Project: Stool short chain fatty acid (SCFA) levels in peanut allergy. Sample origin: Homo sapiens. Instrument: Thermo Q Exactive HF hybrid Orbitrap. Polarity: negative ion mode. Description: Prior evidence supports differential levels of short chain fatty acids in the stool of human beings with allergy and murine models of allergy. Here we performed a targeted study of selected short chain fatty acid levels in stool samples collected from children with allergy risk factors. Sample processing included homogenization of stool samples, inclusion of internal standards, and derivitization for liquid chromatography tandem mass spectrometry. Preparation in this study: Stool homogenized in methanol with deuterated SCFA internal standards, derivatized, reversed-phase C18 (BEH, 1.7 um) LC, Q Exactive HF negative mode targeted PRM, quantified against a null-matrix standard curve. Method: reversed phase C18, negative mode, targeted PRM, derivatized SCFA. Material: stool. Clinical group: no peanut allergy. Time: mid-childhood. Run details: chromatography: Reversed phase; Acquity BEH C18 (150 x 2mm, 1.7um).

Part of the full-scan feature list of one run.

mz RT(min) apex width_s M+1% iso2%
333.0843 9.86 7.0e4 3 15 -
306.0653 9.86 1.1e5 3 15 35
171.8311 9.88 4.0e4 3 - -
171.8310 9.90 4.2e4 1 - -
171.8310 9.93 4.5e4 3 - -
364.1074 9.94 3.0e4 3 - -
328.1305 9.95 1.2e5 3 20 -
374.1360 9.95 9.1e4 3 18 -
229.1444 9.97 4.6e4 3 - -
171.8311 9.99 4.8e4 4 - -
322.9978 10.00 3.1e4 12 - -
190.9481 10.01 4.8e4 12 - -
171.8310 10.03 4.8e4 2 - -
210.0960 10.05 3.8e4 5 - -
215.9299 10.05 3.0e4 3 - -
280.9829 10.06 3.5e4 6 - -
351.1241 10.07 4.1e4 3 32 -
340.8239 10.07 3.9e4 4 - -
188.9510 10.07 7.6e4 13 - -
171.8309 10.07 4.2e4 1 - -
264.9918 10.08 5.2e5 11 6 -
305.1185 10.08 4.9e4 3 24 -
164.0457 10.08 1.5e6 4 8 -
200.0228 10.08 1.2e5 3 10 40
210.0517 10.08 1.7e5 4 10 -
325.0130 10.09 1.3e5 13 8 -
238.9947 10.10 1.0e5 11 - -
344.9792 10.10 4.8e4 6 - -
171.8310 10.11 4.0e4 4 - -
260.9967 10.11 4.1e4 14 - -
310.9974 10.16 2.2e5 15 - -
292.9869 10.19 2.9e4 33 - -
206.0567 10.20 5.8e4 3 - -
171.8311 10.21 4.7e4 6 - -
216.9654 10.26 1.7e6 3 7 32
171.8311 10.26 4.0e4 6 - -
268.9856 10.26 3.4e4 18 - -
296.9979 10.27 2.3e5 7 7 -
305.0821 10.27 7.1e4 3 21 -
376.9856 10.33 5.7e4 26 - -
